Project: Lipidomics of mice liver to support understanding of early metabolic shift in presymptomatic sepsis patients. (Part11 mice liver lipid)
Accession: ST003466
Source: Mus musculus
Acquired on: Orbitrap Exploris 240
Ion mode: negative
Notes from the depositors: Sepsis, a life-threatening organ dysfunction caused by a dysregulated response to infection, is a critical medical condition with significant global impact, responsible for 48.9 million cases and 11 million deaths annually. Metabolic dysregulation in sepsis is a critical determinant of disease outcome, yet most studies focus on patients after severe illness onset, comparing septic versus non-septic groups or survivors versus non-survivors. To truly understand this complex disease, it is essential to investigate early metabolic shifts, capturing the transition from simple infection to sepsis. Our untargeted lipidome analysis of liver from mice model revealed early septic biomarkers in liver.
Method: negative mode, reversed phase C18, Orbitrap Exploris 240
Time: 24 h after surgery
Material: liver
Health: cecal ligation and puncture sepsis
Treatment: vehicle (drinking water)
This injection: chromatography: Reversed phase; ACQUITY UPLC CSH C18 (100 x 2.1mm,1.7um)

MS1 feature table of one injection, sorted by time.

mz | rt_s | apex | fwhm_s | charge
310.931 | 595 | 1.6e5 | 9 | -
255.822 | 595 | 1.2e5 | 9 | -
378.918 | 595 | 1.1e5 | 9 | -
248.900 | 595 | 8.4e4 | 11 | -
570.846 | 595 | 8.2e4 | 9 | -
254.957 | 595 | 1.7e5 | 12 | -
372.901 | 595 | 1.5e5 | 11 | -
508.876 | 595 | 9.2e4 | 9 | -
274.960 | 595 | 8.1e4 | 11 | -
306.937 | 596 | 1.3e5 | 15 | -
308.908 | 596 | 8.0e4 | 13 | -
777.613 | 597 | 1.2e5 | 11 | -
313.054 | 597 | 8.5e4 | 14 | -
1164.513 | 598 | 9.5e4 | 7 | 1
1096.524 | 599 | 3.3e5 | 22 | -
892.606 | 599 | 9.5e4 | 11 | 1
1226.483 | 599 | 8.9e4 | 7 | 1
1098.531 | 599 | 8.0e4 | 9 | -
983.547 | 599 | 1.4e5 | 20 | -
1045.516 | 599 | 1.3e5 | 20 | -
891.551 | 599 | 1.2e5 | 16 | -
1019.513 | 599 | 1.1e5 | 20 | -
1047.511 | 599 | 8.9e4 | 9 | -
1012.559 | 600 | 1.5e5 | 19 | -
208.977 | 600 | 1.4e5 | 28 | -
1112.496 | 600 | 9.7e4 | 21 | 1
748.528 | 600 | 8.5e4 | 12 | -
249.978 | 601 | 4.8e5 | 3 | 1
888.550 | 601 | 4.1e5 | 19 | -
235.926 | 601 | 3.3e5 | 3 | -
743.140 | 601 | 1.9e5 | 11 | -
901.586 | 601 | 1.7e5 | 16 | -
1089.506 | 601 | 1.6e5 | 5 | -
972.521 | 601 | 1.2e5 | 21 | -
952.521 | 601 | 1.1e5 | 18 | -
975.524 | 601 | 7.5e4 | 16 | -
744.140 | 601 | 1.7e5 | 8 | -
983.208 | 601 | 1.3e5 | 10 | 1
957.542 | 601 | 9.8e4 | 19 | -
967.569 | 602 | 4.5e5 | 19 | -
830.509 | 602 | 3.8e5 | 10 | -
883.556 | 602 | 3.4e5 | 17 | -
964.572 | 602 | 2.3e5 | 14 | -
979.521 | 602 | 2.0e5 | 15 | -
1159.500 | 602 | 1.2e5 | 8 | -
771.574 | 602 | 1.0e5 | 7 | -
849.588 | 602 | 7.6e4 | 14 | -
445.238 | 602 | 7.3e4 | 14 | -
944.570 | 603 | 3.8e5 | 16 | -
494.245 | 603 | 3.3e5 | 39 | 1
607.328 | 603 | 2.8e5 | 15 | -
992.566 | 603 | 2.7e5 | 16 | -
491.359 | 603 | 2.5e5 | 16 | -
1091.509 | 603 | 1.6e5 | 19 | -
977.534 | 603 | 1.5e5 | 18 | -
1046.514 | 603 | 1.4e5 | 9 | -
535.288 | 603 | 1.0e5 | 10 | -
281.950 | 603 | 9.0e4 | 10 | -
830.429 | 603 | 8.7e4 | 12 | -
1013.561 | 603 | 8.5e4 | 19 | -
608.526 | 603 | 2.2e5 | 9 | 1
745.138 | 603 | 1.2e5 | 11 | 1
596.102 | 603 | 1.0e5 | 8 | -
201.071 | 603 | 9.7e4 | 14 | -
817.158 | 603 | 8.9e4 | 8 | -
1035.564 | 604 | 3.0e5 | 15 | -
978.523 | 604 | 2.6e5 | 14 | -
1021.518 | 604 | 2.1e5 | 12 | 1
980.519 | 604 | 2.0e5 | 14 | 1
595.100 | 604 | 1.5e5 | 9 | -
203.074 | 604 | 1.3e5 | 12 | -
207.652 | 604 | 1.2e5 | 12 | -
1151.477 | 604 | 1.1e5 | 14 | -
807.102 | 604 | 8.4e4 | 7 | -
986.514 | 604 | 7.3e4 | 10 | -
555.384 | 605 | 2.9e5 | 8 | 1
965.574 | 605 | 1.2e5 | 15 | -
914.552 | 605 | 4.7e5 | 16 | -
848.584 | 605 | 2.4e5 | 17 | -
203.087 | 605 | 2.0e5 | 12 | -
608.331 | 605 | 1.2e5 | 11 | -
862.596 | 605 | 1.1e5 | 12 | -
1013.199 | 605 | 1.0e5 | 11 | -
945.573 | 606 | 2.6e5 | 16 | 1
884.558 | 606 | 1.7e5 | 16 | -
916.563 | 606 | 1.4e5 | 18 | -
984.521 | 606 | 1.2e5 | 7 | -
967.510 | 606 | 1.0e5 | 16 | -
565.281 | 606 | 9.7e4 | 36 | -
923.149 | 606 | 8.6e4 | 9 | -
417.207 | 606 | 7.7e4 | 12 | -
803.105 | 607 | 3.8e5 | 10 | 1
976.522 | 607 | 1.4e5 | 16 | -
843.567 | 607 | 1.0e5 | 14 | -
1011.199 | 607 | 8.7e4 | 10 | 1
347.020 | 607 | 7.7e4 | 36 | -
806.105 | 607 | 1.5e5 | 8 | -
993.571 | 607 | 1.2e5 | 17 | -
1017.524 | 608 | 2.0e5 | 11 | -
1036.569 | 608 | 1.5e5 | 7 | -
1060.555 | 608 | 1.1e5 | 21 | -
1085.509 | 608 | 1.1e5 | 5 | -
921.151 | 608 | 1.0e5 | 7 | 1
522.195 | 608 | 9.3e4 | 16 | -
1032.555 | 608 | 8.8e4 | 14 | -
1090.507 | 609 | 3.1e5 | 18 | -
968.572 | 609 | 1.7e5 | 19 | 1
770.570 | 609 | 1.1e5 | 3 | -
880.140 | 609 | 8.3e4 | 9 | -
802.561 | 609 | 7.6e4 | 18 | -
915.558 | 609 | 3.2e5 | 16 | -
889.552 | 609 | 2.0e5 | 20 | 1
1158.495 | 609 | 1.7e5 | 13 | -
973.523 | 609 | 9.2e4 | 14 | -
950.523 | 610 | 2.8e5 | 19 | 1
1018.513 | 610 | 2.0e5 | 21 | -
1034.489 | 610 | 1.1e5 | 20 | 1
958.538 | 610 | 7.5e4 | 19 | 1
1034.554 | 610 | 1.9e5 | 20 | -
1044.509 | 610 | 1.5e5 | 19 | -
784.511 | 610 | 1.2e5 | 10 | 1
1164.512 | 610 | 1.0e5 | 11 | 1
1020.510 | 610 | 8.9e4 | 21 | -
1050.524 | 610 | 8.7e4 | 20 | -
846.480 | 610 | 7.5e4 | 10 | -
1074.527 | 610 | 7.4e4 | 9 | -
1097.528 | 611 | 2.1e5 | 20 | 1
982.540 | 611 | 2.0e5 | 20 | -
956.536 | 611 | 1.8e5 | 21 | -
1226.481 | 611 | 9.6e4 | 11 | 1
1092.511 | 611 | 8.6e4 | 20 | -
222.985 | 611 | 8.4e4 | 15 | -
1086.498 | 612 | 1.1e5 | 11 | -
228.960 | 613 | 2.4e5 | 14 | -
204.974 | 613 | 2.3e5 | 33 | -
953.122 | 613 | 1.1e5 | 12 | 1
313.054 | 613 | 8.6e4 | 13 | -
254.956 | 614 | 1.7e5 | 10 | -
924.594 | 614 | 1.5e5 | 12 | 1
986.565 | 614 | 7.7e4 | 11 | -
252.997 | 615 | 2.8e5 | 14 | -
271.007 | 615 | 1.8e5 | 15 | -
306.937 | 615 | 1.3e5 | 15 | -
229.874 | 615 | 1.2e5 | 14 | -
257.955 | 615 | 9.0e4 | 16 | -
294.885 | 615 | 8.7e4 | 10 | -
341.049 | 616 | 4.1e5 | 12 | 1
372.901 | 616 | 1.4e5 | 11 | -
434.872 | 616 | 9.7e4 | 9 | -
248.900 | 616 | 9.2e4 | 10 | -
274.960 | 616 | 8.0e4 | 8 | -
221.842 | 616 | 2.6e5 | 10 | -
215.868 | 616 | 2.1e5 | 10 | -
207.837 | 616 | 2.1e5 | 9 | -
205.840 | 616 | 1.9e5 | 9 | -
440.888 | 616 | 1.7e5 | 9 | -
217.866 | 616 | 1.3e5 | 11 | -
229.921 | 616 | 1.3e5 | 12 | -
261.892 | 616 | 1.3e5 | 10 | -
508.876 | 616 | 1.0e5 | 9 | -
231.918 | 616 | 8.7e4 | 11 | -
271.921 | 616 | 8.7e4 | 17 | -
502.859 | 616 | 8.3e4 | 12 | -
242.943 | 617 | 2.8e5 | 11 | -
288.936 | 617 | 2.1e5 | 11 | 1
310.931 | 617 | 1.2e5 | 11 | -
570.846 | 617 | 7.4e4 | 7 | -
219.845 | 618 | 4.0e5 | 10 | -
917.186 | 618 | 1.7e5 | 6 | 1
263.889 | 618 | 8.8e4 | 10 | -
736.528 | 618 | 8.5e4 | 10 | -
248.960 | 618 | 8.4e4 | 13 | -
255.822 | 618 | 1.1e5 | 7 | -
378.918 | 618 | 1.0e5 | 9 | -
502.138 | 619 | 1.7e5 | 10 | 1
257.819 | 619 | 1.0e5 | 8 | -
492.109 | 619 | 9.7e4 | 9 | 1
903.153 | 620 | 8.2e4 | 7 | -
904.153 | 620 | 8.0e4 | 5 | -
789.612 | 620 | 7.6e4 | 9 | -
300.013 | 620 | 7.5e4 | 26 | -
1100.459 | 620 | 1.3e5 | 9 | -
239.949 | 621 | 1.8e5 | 15 | -
308.908 | 621 | 1.1e5 | 11 | -
960.474 | 621 | 8.9e4 | 8 | -
971.443 | 621 | 8.3e4 | 5 | -
1016.492 | 622 | 8.4e4 | 5 | -
908.467 | 622 | 1.1e5 | 18 | -
979.501 | 622 | 1.1e5 | 5 | -
727.107 | 622 | 1.0e5 | 10 | -
728.108 | 622 | 7.9e4 | 7 | -
892.606 | 623 | 3.3e5 | 10 | -
907.208 | 623 | 2.8e5 | 9 | -
1087.128 | 623 | 2.5e5 | 9 | 1
986.473 | 623 | 1.0e5 | 18 | -
950.509 | 623 | 9.1e4 | 16 | -
1147.199 | 623 | 8.9e4 | 7 | -
344.135 | 623 | 8.0e4 | 5 | -
909.207 | 624 | 1.9e5 | 8 | 1
1026.146 | 624 | 1.6e5 | 9 | -
